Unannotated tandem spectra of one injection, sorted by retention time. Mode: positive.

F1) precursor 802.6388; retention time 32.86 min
mass/charge = 802.6355 465.4374 301.2743 336.2717 449.4008 661.7832 399.3820 663.6114 730.4364 313.7622 311.3394 373.2551 457.4231 485.3560 495.3893 452.3154 455.2723 411.2792 467.3289 478.4752 379.7648 466.3486 426.3890 369.3905 320.7610 341.3298 367.2662 379.3055 393.2592 632.5695 419.2009 767.7973 365.3113 117.0877 291.1978 540.4202
Rel. Int. = 100 4 4 3 3 3 3 3 3 3 3 3 3 3 3 3 3 2 2 2 2 2 2 2 2 2 2 2 2 2 2 2 2 2 2 2

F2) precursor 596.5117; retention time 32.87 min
mass/charge = 471.3377 596.5112 359.2101 373.2913 301.2732 315.2522 583.4567 299.2728 551.4518 580.4769 594.4698 431.3570 302.2904 291.7779 434.2607 316.2830 374.3044 104.0525 167.1819 300.2779 502.4749 95.0815 97.0936 283.2608 593.4316 109.0916 593.5908 327.2065 427.4110 287.1727 580.3277 317.2636 343.2899 391.2828 420.3587 383.2474
Rel. Int. = 100 78 56 35 28 25 18 15 9 9 9 8 8 7 7 7 7 7 7 7 7 7 6 6 6 6 6 6 6 5 5 5 5 5 5 5

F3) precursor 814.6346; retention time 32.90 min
mass/charge = 814.6310 797.6157 798.6218 339.3423 799.6075 353.2170 117.0980 383.3442 309.2060 89.0521 369.3616 311.3509 294.2191 295.3010 800.6243 98.1091 563.3575 799.8118 341.3470 529.3412 282.2094 312.2582 503.3701 131.0515 384.3544 520.7371 296.3026 759.8226 133.0835 95.0814 561.5834 674.5041 390.2563 485.2997 731.5656 331.1935
Rel. Int. = 100 22 20 9 8 7 5 5 4 4 4 4 4 4 3 3 3 3 3 3 3 3 3 3 3 3 3 3 3 3 3 3 2 2 2 2

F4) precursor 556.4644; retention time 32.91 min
mass/charge = 315.1822 427.3102 428.3136 556.4686 316.1913 371.2304 539.4437 554.4852 429.3249 327.2185 553.6363 121.0626 553.4355 284.2740 316.3296 278.2034 91.0515 540.4252 315.0083 111.0992 95.0779 283.1885 450.4171 382.3076 277.2076 292.1987 313.8003 331.1725 202.8344 495.3849 352.3098 427.0860 317.2203 347.3086 476.2594 133.0853
Rel. Int. = 100 77 18 15 13 10 7 6 5 5 4 4 3 3 3 3 3 2 2 2 2 2 2 2 1 1 1 1 1 1 1 1 1 1 1 1

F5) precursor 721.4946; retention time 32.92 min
mass/charge = 721.4958 719.5233 705.4932 292.7253 718.4865 283.2876 435.3476 341.3448 304.2245 115.0874 327.2678 523.3911 582.5547 429.3519 285.7033 385.3588 291.2180 707.9501 321.1592 297.2712 429.0852 709.5703 395.3256 467.4030 101.9996 560.3453 398.3782 314.7307 412.3394 528.2864 632.5638 718.8461 325.2070 371.7535 581.4692 625.4871
Rel. Int. = 100 11 5 5 5 5 4 4 4 3 3 3 3 3 3 3 3 3 3 3 3 3 2 2 2 2 2 2 2 2 2 2 2 2 2 2

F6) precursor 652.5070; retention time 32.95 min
mass/charge = 639.5110 652.5079 415.2566 313.3134 357.3383 309.1978 551.4607 133.0903 353.2203 595.4838 371.2242 635.5078 401.3620 640.5262 255.2329 269.2863 283.1810 117.0964 327.2003 507.4150 109.1036 311.3044 95.0835 131.0793 111.1153 171.1542 445.3858 314.3156 265.1804 303.2230 463.3864 271.2230 650.5638 107.0784 397.2397 387.3170
Rel. Int. = 100 54 25 17 16 5 4 4 4 4 3 3 2 2 2 2 2 2 2 2 2 2 2 1 1 1 1 1 1 1 1 1 1 1 1 1

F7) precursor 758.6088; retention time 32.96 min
mass/charge = 758.6063 301.2704 495.3954 535.4378 311.3395 477.3779 117.0917 309.1947 369.3754 451.3600 265.1681 293.1939 302.2821 503.4423 536.4172 407.3022 345.2992 405.2372 756.5630
Rel. Int. = 100 3 2 2 1 1 1 1 1 1 1 1 1 1 1 1 1 1 1

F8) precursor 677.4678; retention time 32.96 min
mass/charge = 677.4635 675.5037 370.3727 595.4804 675.6946 311.3397 109.0978 272.1813 410.1860 625.3835 289.1548 453.3424 545.3481 596.2415 369.3782 491.4398 353.2134 442.2803 107.0906 309.2629 643.4678 115.0746 660.7044 674.4581 312.2932 551.4390 618.5367 297.3162 521.2920 555.3981 469.3475 512.3961 574.4903 411.3421 511.4203 313.2792
Rel. Int. = 100 9 2 2 1 1 1 1 1 1 1 1 1 1 1 1 1 1 1 1 1 1 1 1 1 1 1 1 1 1 1 1 1 1 1 1

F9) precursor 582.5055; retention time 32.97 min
mass/charge = 315.2937 371.2286 565.4752 316.3067 373.3363 449.3684 285.2771 311.3003 333.3083 391.3417 283.2748 504.4436 329.3130 131.1070 286.2989 448.2426 330.2149 105.1067 379.2777 580.5079 257.2544 303.1846 431.3895 566.5934 516.6048 544.5104 377.2913 111.0728 372.2421 521.8619 94.0590 439.3669 564.5515 301.2015 287.2686 411.3701
Rel. Int. = 100 40 35 27 24 17 13 13 9 9 9 8 8 8 8 7 7 7 7 7 7 6 6 6 6 6 6 5 5 5 5 5 5 5 5 5

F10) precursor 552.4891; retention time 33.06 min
mass/charge = 550.6330 552.4838 298.3469 301.2758 299.2595 549.4715 550.3138 319.2807 104.0362 458.8102 302.2769 299.3722 359.3801 101.0767 343.2889 527.4747 450.3802 103.0847 389.3547 411.3121 538.4005 339.2272 536.4261 117.0878 533.4916 397.3689 344.2845 413.3476 305.3131 445.5085 535.4144 352.2975 387.2850 455.2780 519.4534 547.9255
Rel. Int. = 100 68 10 9 5 3 3 2 2 2 2 2 2 2 2 2 2 2 2 2 2 2 2 2 2 1 1 1 1 1 1 1 1 1 1 1

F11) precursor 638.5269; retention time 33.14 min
mass/charge = 621.4974 638.5240 622.4995 371.2343 383.3583 339.3321 623.5075 133.0877 309.1973 340.3474 577.4806 310.2067 109.1017 295.2838 624.4916 636.4578 327.2367 91.0576 321.3201 384.3964 372.2556 535.6537 277.2933 533.4489 95.0835 439.3964 504.2603 605.5015 359.0669 401.3632 489.4099 497.3762 361.2392 395.3735 283.0354 296.3089
Rel. Int. = 100 68 50 27 18 16 15 6 5 5 4 3 3 3 3 3 3 3 3 2 2 2 2 2 2 2 2 2 2 2 2 2 2 2 2 2

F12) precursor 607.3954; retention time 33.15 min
mass/charge = 551.3298 327.0820 495.2733 383.1656 552.3569 387.3207 605.4479 384.1532 496.2762 604.5716 311.2830 553.3489 439.2110 255.2276 383.3101 591.4832 315.3082 299.2682 109.0973 271.2231 419.7883 479.4335 339.2793 506.3216 98.1176 405.3085 442.7296 412.2628 325.3253 574.3618 604.4322 287.6980 355.3476 531.4252 551.5263 572.4377
Rel. Int. = 100 80 53 48 45 41 23 22 21 21 20 19 18 17 17 15 14 11 11 11 11 11 11 11 10 10 10 10 10 10 10 9 8 8 8 8

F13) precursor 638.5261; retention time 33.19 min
mass/charge = 621.4995 638.5300 622.5028 371.2316 383.3593 339.3318 533.4470 623.5131 372.2236 577.4709 285.2826 340.3247 384.3685 440.2403 353.2331 265.1791 283.2730 309.1932 296.3003 624.4868 111.1249 301.2601 327.2130 580.4495 636.5625 635.4410 156.0815 133.0882 279.1607 353.3356 636.4567 597.9056 349.2175 286.1087 621.2690 262.1830
Rel. Int. = 100 72 46 29 18 17 11 11 7 6 6 5 5 4 4 4 3 3 3 3 3 3 3 3 3 3 2 2 2 2 2 2 2 2 2 2

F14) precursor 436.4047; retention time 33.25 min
mass/charge = 419.3752 420.3813 313.3031 133.0843 421.3760 299.3021 314.3119 375.3510 107.1007 285.2621 420.2063 331.3196 300.3025 377.3620 434.3566 118.0994 271.2675 283.2076 279.2269 358.3322 419.9474 208.1847 365.0692 113.1418 286.2791 406.3914 139.0594 357.3622 134.0926 353.3009
Rel. Int. = 100 26 11 7 4 4 3 3 2 2 2 2 1 1 1 1 1 1 1 1 1 1 1 1 1 1 1 1 1 1

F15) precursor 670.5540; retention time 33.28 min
mass/charge = 670.5526 301.2775 407.3475 302.2781 447.3790 629.3795 389.3220 279.1830 653.5148 299.2976 630.3766 405.3267 505.4265 448.3761 654.5531 329.1856 319.2744 343.3171 459.2960 408.4014 506.4212 117.0958 639.4962 89.0550 465.3864 409.3428
Rel. Int. = 100 16 4 4 3 2 2 2 1 1 1 1 1 1 1 1 1 1 1 1 1 1 1 1 1 1

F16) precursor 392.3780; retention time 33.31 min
mass/charge = 375.3505 151.1026 308.1490 264.0927 85.0989 97.1100 264.1610 121.0373 299.3498 277.2056 307.2327 278.0757 375.2029 390.2789 195.1024 374.1507 380.2921 377.3430 376.3178 299.2694 376.1792 313.3046 299.7367 376.9638 377.8651 300.3175
Rel. Int. = 100 48 34 30 27 25 24 23 21 21 19 19 19 19 18 16 16 13 13 11 11 9 6 6 5 3

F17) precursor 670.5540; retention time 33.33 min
mass/charge = 670.5528 301.2755 447.3729 302.2796 407.3445 389.3289 448.3786 279.1830 345.3025 465.3962 257.2528 629.3862 117.0941 281.2003 89.0583
Rel. Int. = 100 17 4 3 3 2 2 2 1 1 1 1 1 1 1

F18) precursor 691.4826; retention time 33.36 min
mass/charge = 691.4830 689.4957 658.4238 355.1717 369.1769 341.6832 361.2321 677.5020 342.3154 475.3551 461.3040 563.3738 467.3873 187.7727 503.3173 346.2994 407.4252 463.3619 292.2197 455.4207 387.2203 408.1573 578.5129 489.4002 530.4548 673.5065 681.7800 688.3442 688.5239 307.7946 687.7344 687.8420 688.9011 675.2238
Rel. Int. = 100 2 2 2 2 2 2 2 2 2 2 2 2 2 2 2 2 2 1 1 1 1 1 1 1 1 1 1 1 1 1 1 1 1

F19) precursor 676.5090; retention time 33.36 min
mass/charge = 676.5129 674.5428 483.3572 673.5626 487.4002 402.2564 429.3671 428.0309 395.3576 375.3924 469.3797 484.3784 451.4033 291.1967 493.4422 674.7535 323.0685 659.5079 442.3206 510.6551 605.3684 672.0246 585.3923 640.8133 329.3089 673.7740 407.2994 404.1637 470.4980 593.9988 467.8399
Rel. Int. = 100 7 4 3 3 3 3 3 2 2 2 2 2 2 2 2 2 2 2 2 2 2 2 2 2 2 2 1 1 1 1

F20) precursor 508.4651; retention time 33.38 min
mass/charge = 508.4590 315.2935 463.3887 330.2879 91.0535 350.9792 506.7831 329.3219 97.1076 317.2656 506.4126 445.3901 437.3332 360.7093 305.1695 310.0783 412.0829 505.7700 431.3452 505.5836 90.0383 315.7837 506.1727
Rel. Int. = 100 21 9 8 7 6 6 5 5 5 5 5 4 4 3 3 3 3 2 2 2 2 1

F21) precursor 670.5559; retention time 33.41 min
mass/charge = 670.5530 301.2722 302.2812 447.3698 389.3282 407.3507 279.1846 408.3442 448.3793 390.3430 257.2443 405.3352 465.3823 117.0986
Rel. Int. = 100 16 4 3 2 2 2 1 1 1 1 1 1 1

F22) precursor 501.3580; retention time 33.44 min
mass/charge = 501.3618 499.4205 277.0970 330.2889 325.3232 387.3331 358.3290 498.8941 459.2544 498.7685 486.4189 496.4021 496.0254 320.1417
Rel. Int. = 100 2 1 1 1 1 1 1 1 1 1 1 1 1

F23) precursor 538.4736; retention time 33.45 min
mass/charge = 329.3037 521.4503 387.3556 330.3141 536.5161 285.2769 271.2722 463.3857 120.0418 405.3665 535.5497 522.4527 340.3484 384.2788 485.8704 265.2040 307.1599 522.5390 272.2509 465.3832 269.2044 520.4800 476.3538 481.3818 327.2025 504.4582 536.9657 283.1715 123.1218 329.1740 298.3564 387.7014 465.7840 497.7425 76.0215 329.8271
Rel. Int. = 100 35 25 24 22 19 14 11 10 9 8 7 7 7 7 6 6 6 6 6 6 6 5 5 5 5 5 5 5 4 4 4 4 3 3 3

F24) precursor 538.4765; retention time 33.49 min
mass/charge = 329.3114 271.2566 521.4384 536.4959 535.5084 330.3119 522.4710 272.2707 315.2943 387.3311 286.2959 536.6309 285.2850 327.2124 437.3607 213.2616 524.4666 382.3628 141.1719 328.1907 467.8416 368.3582 331.3263 382.2468 483.3991 367.4015 521.6589 309.8329 319.3089 523.4255 492.4668 116.0671 394.3489 135.0954 410.2849 445.3990
Rel. Int. = 100 27 23 19 15 14 10 9 8 8 7 7 6 6 6 6 6 6 5 5 5 5 5 4 4 4 4 4 4 4 4 4 4 3 3 3

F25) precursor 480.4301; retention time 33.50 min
mass/charge = 315.2909 480.4286 285.2801 316.2935 373.3385 463.3993 329.3000 131.1066 117.0916 286.2820 257.2529 283.1678 330.3149 311.2929 391.3393 267.1926 97.1035 111.1210 113.1337 333.2979 389.3256 431.3620 89.0644 287.2698 127.1577 464.3996 315.1601 271.2629 125.1350 98.1051 449.3757 281.2050 141.1565 469.9502 157.1324 177.1213
Rel. Int. = 100 62 47 19 13 11 11 9 8 7 6 4 4 4 3 3 3 3 3 3 3 3 3 2 2 2 2 2 2 2 2 2 1 1 1 1

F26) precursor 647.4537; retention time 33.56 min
mass/charge = 647.4556 645.4794 644.4775 318.1777 391.3235 639.9080 432.3041 543.3934 631.6323 364.2645 540.6286 467.3756 524.1929 644.9048 521.4634 105.0628 593.3322 355.2650 496.3837 273.1708 367.2538 429.2847 501.5718 298.2696 460.3015 578.4348
Rel. Int. = 100 3 1 1 1 1 1 1 1 1 1 1 1 1 1 1 1 1 1 1 1 1 1 1 1 1

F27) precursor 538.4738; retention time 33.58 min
mass/charge = 329.3064 521.4435 330.3062 271.2610 387.3455 327.2040 522.4420 285.2806 536.5383 388.3407 463.3896 347.3068 406.3702 535.5010 103.0688 348.3280 480.3836 117.0976 445.3867 113.1276 463.9605 272.8271 521.6476 331.3131 97.1070 133.0808 255.2552 290.7718 127.1430 341.1131 283.1415 286.2757 299.3033 264.2729 487.0663 272.2683
Rel. Int. = 100 38 25 18 15 14 9 9 8 6 6 5 5 4 4 3 3 3 3 3 2 2 2 2 2 2 2 2 2 2 2 2 2 2 2 2

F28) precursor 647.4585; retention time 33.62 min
mass/charge = 647.4553 645.4895 644.4742 644.6134 459.2889 510.3496 460.2755 303.1704 643.8881 645.2675 365.2619 645.7502 569.3834 600.4293 283.1737 431.3254 279.2219 273.1941 464.3052 335.3757 115.0760 320.7878 605.4909 628.4107 268.3268 297.2759 311.3420 316.2887 522.3281 368.3423
Rel. Int. = 100 3 2 1 1 1 1 1 1 1 1 1 1 1 1 1 1 1 1 1 1 1 1 1 1 1 1 1 1 1

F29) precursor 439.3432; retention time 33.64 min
mass/charge = 439.3424 437.3927 313.2836 364.3271 285.2327 259.1443 407.1856 267.0987 283.1837 357.3255 436.8603 291.2363 105.0741 311.1434 423.3192 381.3439 422.2850 422.9821
Rel. Int. = 100 5 1 1 1 1 1 1 1 1 1 1 1 1 1 1 1 1

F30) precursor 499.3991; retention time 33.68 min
mass/charge = 499.4024 497.3929 496.4896 283.1781 496.3672 284.1742 139.0553 467.4903 267.1903 290.1883 190.9908 496.8988 375.3218 139.1539 451.4415 339.3574 495.4611 301.2085 316.1916 299.3102 330.3029 421.3462 453.1112 416.3304 440.3052 330.2182 412.2460 469.1480
Rel. Int. = 100 3 2 2 1 1 1 1 1 1 1 1 1 1 1 1 1 1 1 1 1 1 1 1 1 1 1 1

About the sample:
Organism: Micromonospora craterilacus
Instrument: micrOTOF-Q II
Preparation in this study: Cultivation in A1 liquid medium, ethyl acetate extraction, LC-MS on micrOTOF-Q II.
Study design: Marine bacterial isolates were grown in A1 liquid medium and extracted with ethyl acetate for molecular networking. The runs cover different isolates plus a medium control.
Extract: ethyl acetate
Medium: A1 liquid medium
Material: culture extract
Title: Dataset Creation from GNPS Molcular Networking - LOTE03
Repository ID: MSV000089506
